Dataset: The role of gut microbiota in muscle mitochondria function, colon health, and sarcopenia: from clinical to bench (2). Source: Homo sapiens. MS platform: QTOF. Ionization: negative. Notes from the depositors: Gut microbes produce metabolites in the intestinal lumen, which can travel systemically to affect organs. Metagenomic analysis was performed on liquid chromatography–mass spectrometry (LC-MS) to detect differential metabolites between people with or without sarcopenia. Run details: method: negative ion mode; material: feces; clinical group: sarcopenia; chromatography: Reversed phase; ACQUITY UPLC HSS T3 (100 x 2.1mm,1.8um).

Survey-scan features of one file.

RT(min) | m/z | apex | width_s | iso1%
0.90 | 206.975 | 1.1e3 | 4 | -
0.90 | 162.941 | 4.0e2 | 2 | -
0.90 | 222.953 | 3.8e2 | 4 | -
0.91 | 186.077 | 1.1e3 | 15 | -
0.91 | 192.958 | 5.1e2 | 4 | -
0.92 | 146.966 | 1.7e3 | 5 | -
0.92 | 178.951 | 3.7e2 | 4 | -
0.93 | 191.002 | 1.8e3 | 3 | -
0.93 | 165.913 | 4.9e2 | 8 | -
0.93 | 213.044 | 4.2e2 | 8 | -
0.93 | 225.930 | 3.9e2 | 7 | -
0.94 | 122.025 | 1.3e3 | 5 | -
0.94 | 289.000 | 4.0e2 | 8 | -
0.95 | 78.035 | 1.3e3 | 5 | -
0.95 | 133.051 | 5.2e2 | 13 | -
0.95 | 78.959 | 1.2e3 | 46 | -
0.95 | 209.948 | 5.3e2 | 3 | -
0.95 | 210.038 | 4.1e2 | 4 | -
0.95 | 127.871 | 4.0e2 | 5 | -
0.95 | 274.987 | 3.0e2 | 2 | -
0.96 | 131.086 | 3.2e2 | 3 | -
0.96 | 136.041 | 2.8e2 | 4 | -
0.97 | 141.868 | 1.4e3 | 5 | -
0.97 | 160.842 | 1.2e3 | 3 | -
0.97 | 203.093 | 1.0e3 | 5 | -
0.97 | 143.865 | 9.4e2 | 5 | -
0.97 | 221.844 | 6.1e2 | 4 | -
0.97 | 82.955 | 3.5e2 | 5 | -
0.98 | 219.846 | 9.4e2 | 4 | -
0.98 | 162.840 | 7.8e2 | 4 | -
0.98 | 125.874 | 5.5e2 | 4 | -
0.98 | 116.929 | 3.7e2 | 4 | -
0.98 | 129.056 | 2.9e2 | 4 | -
1.00 | 173.082 | 4.2e2 | 2 | -
1.00 | 173.045 | 4.0e2 | 2 | -
1.00 | 281.248 | 3.3e2 | 4 | -
1.00 | 117.020 | 3.3e2 | 6 | -
1.00 | 269.067 | 3.3e2 | 5 | -
1.00 | 140.072 | 4.2e2 | 8 | -
1.00 | 238.072 | 3.5e2 | 4 | -
1.01 | 184.063 | 1.6e3 | 11 | -
1.01 | 231.087 | 3.9e2 | 6 | -
1.01 | 103.977 | 2.7e2 | 3 | -
1.02 | 440.085 | 8.1e2 | 3 | -
1.02 | 130.943 | 6.4e2 | 6 | -
1.02 | 124.984 | 5.7e2 | 4 | -
1.02 | 224.092 | 3.7e2 | 3 | -
1.02 | 176.033 | 3.5e2 | 3 | -
1.03 | 251.096 | 6.0e2 | 2 | -
1.03 | 491.081 | 6.0e2 | 3 | -
1.03 | 221.024 | 5.8e2 | 3 | -
1.03 | 335.050 | 4.9e2 | 3 | -
1.03 | 227.066 | 3.9e2 | 5 | -
1.03 | 436.050 | 3.9e2 | 2 | -
1.03 | 192.959 | 3.9e2 | 6 | -
1.03 | 119.037 | 3.8e2 | 8 | -
1.03 | 981.016 | 3.8e2 | 12 | -
1.04 | 590.196 | 1.5e3 | 2 | -
1.04 | 527.200 | 1.1e3 | 2 | -
1.04 | 580.112 | 7.8e2 | 2 | -
1.04 | 179.015 | 7.8e2 | 4 | -
1.05 | 362.069 | 1.1e3 | 4 | -
1.05 | 307.123 | 6.8e2 | 2 | -
1.05 | 364.066 | 5.8e2 | 3 | -
1.05 | 194.082 | 5.4e2 | 6 | -
1.05 | 424.060 | 3.7e2 | 3 | -
1.05 | 113.989 | 3.6e2 | 3 | -
1.05 | 173.013 | 3.1e2 | 4 | -
1.06 | 274.140 | 4.9e2 | 4 | -
1.07 | 337.136 | 8.3e2 | 3 | -
1.07 | 110.984 | 2.8e2 | 4 | -
1.08 | 158.047 | 3.5e2 | 5 | -
1.08 | 225.930 | 2.9e2 | 2 | -
1.09 | 141.868 | 1.9e3 | 3 | -
1.09 | 221.844 | 1.2e3 | 2 | -
1.09 | 143.865 | 1.2e3 | 2 | -
1.09 | 203.103 | 6.0e2 | 2 | -
1.09 | 127.871 | 4.9e2 | 2 | -
1.10 | 255.821 | 1.5e3 | 2 | -
1.10 | 164.836 | 1.2e3 | 2 | -
1.10 | 257.819 | 1.1e3 | 2 | -
1.10 | 125.874 | 8.5e2 | 2 | -
1.10 | 259.816 | 4.1e2 | 2 | -
1.10 | 194.928 | 4.0e2 | 12 | -
1.10 | 116.928 | 3.6e2 | 4 | -
1.10 | 187.109 | 1.3e3 | 3 | -
1.10 | 343.994 | 5.4e2 | 9 | -
1.10 | 384.935 | 2.8e2 | 6 | -
1.11 | 217.119 | 1.2e3 | 2 | -
1.11 | 364.099 | 6.9e2 | 2 | -
1.11 | 173.093 | 6.3e2 | 3 | -
1.11 | 393.892 | 3.9e2 | 13 | -
1.11 | 97.960 | 3.6e2 | 2 | -
1.11 | 244.129 | 3.6e2 | 3 | -
1.12 | 164.035 | 1.8e3 | 2 | -
1.12 | 102.056 | 1.7e3 | 3 | -
1.12 | 94.030 | 1.7e3 | 4 | -
1.12 | 170.046 | 1.6e3 | 2 | -
1.12 | 228.099 | 1.3e3 | 2 | -
1.12 | 140.010 | 1.1e3 | 2 | -
